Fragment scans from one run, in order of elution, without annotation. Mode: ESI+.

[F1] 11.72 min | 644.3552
picco 644.3530: 100
picco 630.1486: 6
picco 629.2382: 5
picco 627.3910: 3
picco 567.2894: 8
picco 528.2388: 3
picco 476.2870: 4
picco 407.2238: 3
picco 377.2095: 10
picco 375.1519: 13
picco 327.2054: 4
picco 271.1127: 17
picco 117.9594: 7
picco 85.1028: 6

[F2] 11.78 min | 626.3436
picco 626.3462: 100
picco 612.0273: 3
picco 611.4688: 2
picco 609.1885: 4
picco 585.1456: 2
picco 543.3021: 1
picco 513.2123: 3
picco 506.3286: 4
picco 381.1834: 7
picco 371.0998: 10
picco 113.0581: 6
picco 101.0698: 13
picco 80.9458: 3

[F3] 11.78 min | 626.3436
picco 626.3427: 100
picco 608.3294: 7
picco 569.3155: 8
picco 545.3064: 12
picco 527.2891: 10
picco 471.1197: 9
picco 470.2239: 15
picco 420.0593: 15
picco 373.2374: 13
picco 369.2297: 12
picco 270.2780: 6
picco 131.0789: 13
picco 101.0720: 28
picco 87.0443: 14

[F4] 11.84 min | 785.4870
picco 785.4891: 100
picco 768.4710: 4
picco 690.8969: 3
picco 690.4030: 4
picco 682.9205: 4
picco 668.3740: 16
picco 651.3458: 5
picco 557.2951: 5
picco 556.2865: 10
picco 555.2900: 5
picco 427.2298: 8
picco 426.3067: 4
picco 342.1798: 4
picco 184.0730: 8

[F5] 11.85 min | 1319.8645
picco 1319.8646: 100
picco 1302.8557: 4
picco 1301.8578: 5
picco 1204.7549: 16
picco 1203.7516: 32
picco 1202.7498: 47
picco 1090.6688: 4
picco 1089.6643: 7
picco 1081.6771: 5
picco 1080.6725: 13
picco 962.6055: 10
picco 961.6053: 14
picco 876.5537: 4
picco 850.4739: 4

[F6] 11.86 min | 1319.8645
picco 876.5529: 19
picco 723.4208: 38
picco 722.4194: 82
picco 638.3721: 38
picco 637.3670: 100
picco 553.3165: 25
picco 552.3147: 70
picco 536.3887: 31
picco 535.3867: 90
picco 450.3344: 35
picco 424.2571: 31
picco 337.2492: 24
picco 296.1977: 92
picco 211.1446: 23

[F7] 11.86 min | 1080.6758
picco 1080.6791: 100
picco 1063.5072: 1
picco 1052.5908: 1
picco 1038.9944: 1
picco 1037.1938: 1
picco 963.5591: 6
picco 850.4746: 3
picco 723.4216: 1
picco 722.4151: 2
picco 682.4142: 1
picco 510.2874: 1
picco 413.4663: 1
picco 211.1506: 1
picco 84.0425: 1

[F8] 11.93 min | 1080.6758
picco 722.4152: 39
picco 637.3658: 99
picco 553.3126: 33
picco 549.3392: 26
picco 524.3278: 32
picco 428.2335: 45
picco 424.2534: 38
picco 423.2057: 28
picco 422.2427: 76
picco 282.1419: 48
picco 281.1600: 26
picco 211.1410: 100
picco 183.1467: 28
picco 118.1225: 47

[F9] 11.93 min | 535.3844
picco 520.5212: 16
picco 451.3339: 22
picco 424.9806: 23
picco 411.8089: 10
picco 408.2170: 12
picco 397.2382: 22
picco 337.2483: 57
picco 297.1525: 27
picco 296.1976: 70
picco 263.1505: 17
picco 255.1368: 10
picco 211.1456: 100
picco 201.0535: 10
picco 197.1259: 11

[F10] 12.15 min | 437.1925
picco 437.1884: 100
picco 319.1748: 24
picco 284.8192: 5
picco 267.1675: 5
picco 256.2619: 8
picco 186.1262: 57
picco 184.1056: 29
picco 168.0841: 21
picco 147.0438: 23
picco 132.1309: 2
picco 132.0793: 52
picco 89.0586: 10
picco 81.0704: 32
picco 58.0666: 39

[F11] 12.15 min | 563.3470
picco 563.3455: 92
picco 491.2812: 17
picco 490.2691: 38
picco 446.2006: 19
picco 433.2837: 100
picco 322.1368: 17
picco 302.1173: 26
picco 146.0899: 46
picco 133.0856: 57
picco 89.0610: 77
picco 73.0636: 32
picco 73.0268: 31
picco 59.0498: 22
picco 57.0686: 19

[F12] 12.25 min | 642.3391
picco 642.3383: 100
picco 568.4401: 32
picco 508.3892: 17
picco 424.2544: 18
picco 411.7456: 18
picco 361.7098: 33
picco 296.1977: 21
picco 273.1823: 14
picco 240.1944: 16
picco 205.1200: 13
picco 172.1386: 14
picco 171.1412: 44
picco 133.0837: 30
picco 129.0904: 16

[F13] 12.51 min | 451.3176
picco 451.3199: 100
picco 437.3509: 10
picco 421.2001: 6
picco 419.2992: 5
picco 350.1323: 4
picco 349.1648: 7
picco 309.1118: 13
picco 247.1716: 3
picco 244.2330: 11
picco 237.0405: 8
picco 224.0614: 7
picco 177.9676: 4
picco 117.0887: 8
picco 87.0441: 5

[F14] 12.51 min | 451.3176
picco 407.2256: 5
picco 385.0609: 50
picco 162.1064: 6
picco 152.0441: 32
picco 131.0079: 29
picco 96.0895: 32
picco 89.0601: 100
picco 69.0715: 17

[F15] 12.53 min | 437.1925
picco 437.1912: 100
picco 355.3430: 57
picco 289.1414: 60
picco 253.0742: 64
picco 199.1476: 50

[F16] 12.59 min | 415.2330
picco 415.2368: 3
picco 397.2265: 3
picco 369.2316: 7
picco 340.2261: 2
picco 299.1967: 2
picco 297.1986: 3
picco 296.1977: 13
picco 295.1946: 100
picco 130.0639: 2
picco 120.0891: 3
picco 119.0859: 46
picco 112.9916: 3
picco 95.0850: 3
picco 89.0598: 3

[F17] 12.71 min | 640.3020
picco 640.3055: 100
picco 614.0751: 1
picco 565.1297: 2
picco 561.2542: 11
picco 174.1265: 4
picco 171.1387: 14
picco 133.0838: 5
picco 89.0579: 8

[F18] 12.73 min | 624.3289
picco 624.3288: 59
picco 569.3082: 10
picco 506.2645: 11
picco 304.1267: 8
picco 303.1215: 14
picco 290.1069: 11
picco 278.1756: 9
picco 136.0439: 23
picco 135.0417: 100
picco 133.0863: 13
picco 124.0460: 9
picco 123.0414: 60
picco 107.0469: 8
picco 97.0663: 13

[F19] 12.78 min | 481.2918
picco 481.2941: 100
picco 441.7991: 1
picco 356.2292: 2
picco 355.2253: 12
picco 330.8549: 1
picco 270.2798: 2
picco 259.1313: 1
picco 258.2411: 1
picco 250.1579: 1
picco 241.2361: 1
picco 240.2318: 5
picco 226.1804: 1
picco 133.1048: 1
picco 86.0960: 2

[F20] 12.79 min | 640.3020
picco 640.3041: 100
picco 610.3452: 1
picco 564.3539: 2
picco 564.2505: 1
picco 563.2574: 2
picco 514.8058: 3
picco 423.4978: 2
picco 311.2038: 3
picco 177.1105: 1
picco 171.1351: 3
picco 73.0273: 2

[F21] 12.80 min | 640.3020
picco 610.3495: 61
picco 561.2549: 57
picco 519.3161: 34
picco 397.1201: 47
picco 299.1433: 39
picco 296.9002: 30
picco 232.0867: 33
picco 211.2053: 37
picco 200.9732: 83
picco 192.0265: 63
picco 171.1388: 49
picco 140.0593: 100
picco 139.0554: 79
picco 89.0590: 34

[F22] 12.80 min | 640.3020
picco 562.2505: 14
picco 367.1962: 32
picco 363.1400: 13
picco 309.1285: 71
picco 250.1578: 41
picco 194.0974: 80
picco 174.1125: 14
picco 174.0944: 60
picco 171.1408: 42
picco 159.0809: 87
picco 158.0186: 21
picco 129.0935: 54
picco 73.0283: 68
picco 57.0692: 100

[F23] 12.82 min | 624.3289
picco 425.1614: 42
picco 367.1462: 29
picco 332.2184: 41
picco 298.3083: 33
picco 290.1112: 47
picco 198.1269: 49
picco 198.0622: 47
picco 169.0987: 52
picco 144.0791: 46
picco 135.0412: 100
picco 123.0413: 32
picco 107.0466: 43
picco 89.0594: 43
picco 73.0295: 51

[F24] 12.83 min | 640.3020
picco 640.3012: 100
picco 627.4684: 27
picco 625.4777: 22
picco 623.3734: 24
picco 560.2328: 8
picco 553.4173: 10
picco 424.1460: 14
picco 314.2746: 9
picco 311.2931: 8
picco 183.2078: 47
picco 161.1142: 43
picco 133.0879: 48
picco 89.0589: 67

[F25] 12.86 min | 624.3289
picco 624.3256: 100
picco 608.3303: 8
picco 527.2979: 6
picco 378.3243: 5
picco 365.3126: 19
picco 298.3123: 7
picco 279.0900: 6
picco 253.1049: 25
picco 235.0905: 28
picco 135.0406: 19
picco 133.0879: 20
picco 58.0649: 21

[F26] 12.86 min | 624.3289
picco 609.3414: 15
picco 544.2833: 15
picco 542.2823: 16
picco 540.2733: 20
picco 507.2857: 13
picco 330.1468: 16
picco 254.1074: 40
picco 253.1030: 100
picco 237.1085: 12
picco 174.1279: 26
picco 162.0997: 17
picco 135.0417: 30
picco 123.0409: 20
picco 57.0682: 24

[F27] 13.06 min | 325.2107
picco 159.0862: 36
picco 156.0937: 14
picco 144.1655: 5
picco 133.0732: 47
picco 131.0832: 9
picco 130.0667: 30
picco 87.0466: 100
picco 81.0025: 40
picco 79.0553: 39
picco 67.0553: 98
picco 58.0657: 18

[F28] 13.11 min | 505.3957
picco 505.3954: 100
picco 489.1317: 8
picco 486.2254: 7
picco 439.1933: 14
picco 385.2416: 13
picco 297.1835: 8
picco 240.2318: 34
picco 229.1556: 18
picco 198.1264: 13
picco 171.1361: 11
picco 133.0842: 23
picco 130.1577: 11
picco 91.0633: 6
picco 89.0595: 17

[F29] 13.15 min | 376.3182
picco 376.3195: 100
picco 359.1774: 31
picco 333.2449: 62
picco 316.1984: 87
picco 278.1781: 27
picco 225.0710: 23
picco 189.1629: 28
picco 151.0966: 18
picco 133.0886: 28
picco 103.0407: 69
picco 89.0621: 44
picco 87.0443: 69
picco 57.0709: 36

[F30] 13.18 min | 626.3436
picco 626.3482: 100
picco 611.4720: 45
picco 611.3415: 3
picco 570.2231: 22
picco 526.1677: 29
picco 492.3472: 5
picco 470.2251: 17
picco 415.2195: 24
picco 370.2446: 31
picco 325.2076: 5
picco 253.1088: 20
picco 177.1118: 17
picco 113.1355: 7
picco 73.0656: 15

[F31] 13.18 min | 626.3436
picco 569.3182: 37
picco 445.4305: 55
picco 323.6854: 46
picco 115.0843: 30
picco 82.0657: 90
picco 81.0712: 34
picco 74.0236: 100
picco 61.0277: 78

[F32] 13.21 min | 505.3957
picco 505.3942: 100
picco 429.1662: 11
picco 419.1733: 15
picco 413.8411: 25
picco 270.2795: 22
picco 241.2379: 26
picco 240.2331: 30
picco 178.1665: 25
picco 171.1362: 24
picco 128.0695: 38
picco 112.1214: 22
picco 87.0442: 31
picco 67.0152: 14
picco 55.0554: 59

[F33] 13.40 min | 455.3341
picco 455.3369: 99
picco 414.1804: 33
picco 409.1489: 29
picco 312.8851: 14
picco 311.2772: 37
picco 299.0934: 15
picco 288.2929: 27
picco 283.2614: 20
picco 125.0617: 45
picco 102.0902: 68
picco 100.9564: 67
picco 98.1238: 46
picco 96.9362: 100
picco 82.9422: 57

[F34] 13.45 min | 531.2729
picco 473.2585: 6
picco 367.1949: 9
picco 307.1283: 4
picco 279.1249: 6
picco 198.1264: 7
picco 191.0918: 11
picco 177.1647: 12
picco 175.0960: 8
picco 133.0858: 13
picco 133.0638: 12
picco 120.0891: 12
picco 119.0855: 100
picco 89.0619: 6
picco 84.0531: 10

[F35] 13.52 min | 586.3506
picco 586.3512: 100
picco 486.2980: 36
picco 463.4002: 10
picco 450.2763: 11
picco 430.2373: 12
picco 398.2448: 14
picco 352.2357: 12
picco 335.2141: 17
picco 239.1467: 12
picco 198.1265: 65
picco 194.1985: 16
picco 190.1209: 22
picco 161.0951: 17
picco 71.0116: 10

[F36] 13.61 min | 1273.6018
picco 640.3118: 1
picco 639.3117: 8
picco 638.3077: 41
picco 637.4170: 1
picco 637.3057: 100
picco 583.2485: 2
picco 582.2449: 7
picco 581.2422: 26
picco 525.1791: 3

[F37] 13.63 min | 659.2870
picco 659.2879: 100
picco 228.1314: 1

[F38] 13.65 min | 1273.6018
picco 1273.5941: 74
picco 1230.7614: 11
picco 1209.3433: 9
picco 711.5244: 5
picco 639.1782: 10
picco 638.3091: 60
picco 637.3075: 100

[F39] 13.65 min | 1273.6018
picco 958.5534: 1
picco 958.4756: 8
picco 677.2523: 8
picco 639.7495: 2
picco 639.6616: 5
picco 639.3035: 9
picco 638.3060: 24
picco 637.3015: 100
picco 582.2531: 9
picco 581.2371: 15
picco 187.0689: 2

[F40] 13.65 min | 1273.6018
picco 1140.4589: 12
picco 1130.4758: 8
picco 989.0868: 9
picco 704.6328: 13
picco 639.3123: 4
picco 638.3083: 13
picco 637.2958: 19
picco 582.2404: 5
picco 581.6425: 3
picco 581.2446: 100
picco 526.1738: 8
picco 525.1792: 26
picco 409.7446: 4
picco 393.0847: 6

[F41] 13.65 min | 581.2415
picco 581.2458: 100
picco 564.4014: 8
picco 527.1685: 14
picco 525.1859: 65
picco 371.2383: 71
picco 301.2744: 34
picco 239.0450: 26
picco 227.2021: 12
picco 205.1028: 39
picco 174.1248: 26
picco 173.1292: 1
picco 173.0791: 57
picco 147.1013: 42
picco 100.0842: 28

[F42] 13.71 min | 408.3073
picco 228.0794: 4
picco 128.0606: 50
picco 127.0929: 35
picco 119.0883: 9
picco 81.0691: 100
picco 81.0168: 17
picco 71.0847: 39
picco 64.9767: 39
picco 53.0384: 25

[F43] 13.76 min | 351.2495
picco 351.2480: 100
picco 335.2643: 7
picco 335.1890: 10
picco 308.0826: 11
picco 294.1573: 21
picco 271.2100: 5
picco 263.1660: 14
picco 253.1940: 36
picco 242.1601: 17
picco 222.0392: 8
picco 191.1157: 7
picco 165.0223: 7
picco 141.1084: 10
picco 123.1158: 17

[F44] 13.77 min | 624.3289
picco 624.3289: 55
picco 608.3364: 33
picco 454.9996: 41
picco 347.2103: 33
picco 341.3625: 55
picco 265.1357: 40
picco 253.1027: 100
picco 225.1283: 66
picco 199.1499: 35
picco 175.9657: 50
picco 116.0784: 80
picco 115.0750: 38
picco 85.0999: 42
picco 71.0496: 67

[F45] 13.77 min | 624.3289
picco 371.2471: 37
picco 331.2178: 22
picco 313.3026: 9
picco 184.0689: 20
picco 179.1421: 61
picco 131.0822: 47
picco 107.0850: 5
picco 102.0898: 62
picco 100.0748: 56
picco 57.0709: 100

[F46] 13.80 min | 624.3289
picco 624.3338: 35
picco 510.2885: 42
picco 456.7961: 47
picco 359.8725: 14
picco 340.3546: 11
picco 313.2965: 26
picco 272.0568: 14
picco 253.1030: 37
picco 208.1662: 24
picco 180.1726: 70
picco 114.0911: 37
picco 89.0609: 42
picco 71.0846: 100
picco 57.0696: 27

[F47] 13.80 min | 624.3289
picco 569.3101: 50
picco 359.3683: 10
picco 253.1033: 33
picco 232.8682: 62
picco 230.1208: 67
picco 159.1079: 100
picco 109.0995: 29
picco 99.0444: 30
picco 98.0958: 49
picco 97.1028: 25
picco 88.0742: 28
picco 81.0708: 40
picco 58.0642: 12
picco 57.0687: 89

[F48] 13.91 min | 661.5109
picco 661.5094: 76
picco 583.2985: 5
picco 578.1937: 17
picco 506.2697: 8
picco 404.4941: 5
picco 404.2977: 72
picco 403.8305: 7
picco 403.2944: 100
picco 367.1277: 7
picco 288.1199: 10
picco 177.1292: 6
picco 133.0851: 17
picco 79.0553: 11
picco 69.0711: 9

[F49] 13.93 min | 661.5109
picco 661.5145: 100
picco 606.0600: 1
picco 549.4296: 2
picco 521.3524: 2
picco 506.4363: 4
picco 403.2927: 8
picco 392.9821: 3
picco 365.2122: 3
picco 253.1032: 5
picco 228.2133: 2
picco 133.0841: 6
picco 117.0528: 7
picco 90.9772: 3
picco 59.0483: 8

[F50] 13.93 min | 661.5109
picco 661.5159: 31
picco 616.4125: 3
picco 569.3423: 10
picco 477.1427: 6
picco 405.2979: 3
picco 404.2977: 26
picco 403.2942: 100
picco 342.1646: 3
picco 266.2428: 5
picco 169.1315: 6
picco 136.0357: 18
picco 135.0991: 8
picco 89.0591: 10
picco 69.0687: 3

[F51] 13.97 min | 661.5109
picco 661.5114: 100
picco 623.9568: 4
picco 623.2486: 2
picco 599.2762: 5
picco 585.0785: 7
picco 551.4003: 3
picco 491.1279: 3
picco 409.2200: 2
picco 405.2921: 4
picco 301.1635: 3
picco 276.1174: 3
picco 221.1377: 3
picco 133.0870: 9
picco 101.0957: 3

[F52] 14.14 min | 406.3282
picco 349.1856: 74
picco 312.0008: 53
picco 292.1018: 29
picco 258.1764: 61
picco 254.1728: 24
picco 201.1127: 59
picco 191.1070: 53
picco 173.0948: 48
picco 155.0843: 95
picco 152.0603: 41
picco 117.0716: 30
picco 67.0552: 100

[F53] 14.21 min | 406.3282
picco 406.3317: 95
picco 381.3184: 29
picco 361.3263: 34
picco 360.3256: 100
picco 201.1617: 37
picco 196.1701: 39
picco 185.1326: 25
picco 169.1026: 23
picco 164.1050: 36
picco 142.0598: 38
picco 89.0598: 22
picco 85.1002: 31
picco 81.0187: 22
picco 69.0711: 56

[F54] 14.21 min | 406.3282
picco 327.1431: 91
picco 322.0817: 52
picco 261.1132: 33
picco 242.1766: 27
picco 221.0016: 74
picco 197.1304: 32
picco 193.0834: 25
picco 189.0728: 83
picco 185.0406: 56
picco 142.9377: 38
picco 130.0665: 39
picco 90.0632: 100
picco 70.0649: 81
picco 62.9835: 66

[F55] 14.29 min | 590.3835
picco 470.3089: 4
picco 414.2414: 12
picco 354.3071: 5
picco 354.2148: 5
picco 291.2029: 8
picco 202.1398: 7
picco 199.1324: 42
picco 198.1286: 100
picco 194.0941: 6
picco 163.1093: 6
picco 145.1013: 5
picco 144.0827: 10
picco 130.0666: 11
picco 64.9777: 6

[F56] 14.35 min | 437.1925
picco 437.1888: 19
picco 326.3015: 21
picco 301.1809: 34
picco 266.2193: 42
picco 241.1878: 29
picco 234.9177: 35
picco 201.0907: 23
picco 175.1118: 52
picco 121.0990: 39
picco 109.1012: 69
picco 95.0865: 37
picco 86.0958: 24
picco 80.0576: 81
picco 71.0846: 100

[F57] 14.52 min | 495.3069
picco 495.3042: 100
picco 437.2435: 12
picco 397.1732: 19
picco 386.1732: 26
picco 357.2343: 8
picco 356.2287: 96
picco 355.2214: 76
picco 351.1882: 7
picco 268.2605: 32
picco 250.9628: 18
picco 248.8387: 30
picco 238.9261: 8
picco 142.9381: 23
picco 71.0869: 31

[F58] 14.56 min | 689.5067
picco 689.5067: 100
picco 577.5153: 1
picco 576.4940: 1
picco 505.7685: 5
picco 417.7747: 5
picco 404.2901: 1
picco 403.2914: 15
picco 383.7439: 7
picco 379.2645: 3
picco 362.7582: 1
picco 221.1345: 7
picco 174.1260: 4
picco 153.0603: 3
picco 139.0761: 6

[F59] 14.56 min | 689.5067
picco 571.4158: 4
picco 404.2963: 17
picco 403.3374: 4
picco 403.2941: 100
picco 243.7838: 5
picco 231.0978: 18
picco 184.1107: 2
picco 173.0956: 2
picco 137.0335: 25
picco 136.0344: 39
picco 111.0785: 16
picco 70.0637: 21
picco 68.0504: 18

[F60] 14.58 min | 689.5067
picco 689.5067: 100
picco 657.3101: 4
picco 626.5034: 1
picco 607.2656: 1
picco 577.5131: 1
picco 577.0372: 1
picco 541.0784: 1
picco 500.1880: 2
picco 455.3526: 3
picco 405.7715: 1
picco 404.2919: 2
picco 364.2189: 3
picco 342.3516: 1
picco 147.1051: 1

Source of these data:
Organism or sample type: Tolypocladium inflatum
Acquired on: 6545 Q-TOF LC/MS
Study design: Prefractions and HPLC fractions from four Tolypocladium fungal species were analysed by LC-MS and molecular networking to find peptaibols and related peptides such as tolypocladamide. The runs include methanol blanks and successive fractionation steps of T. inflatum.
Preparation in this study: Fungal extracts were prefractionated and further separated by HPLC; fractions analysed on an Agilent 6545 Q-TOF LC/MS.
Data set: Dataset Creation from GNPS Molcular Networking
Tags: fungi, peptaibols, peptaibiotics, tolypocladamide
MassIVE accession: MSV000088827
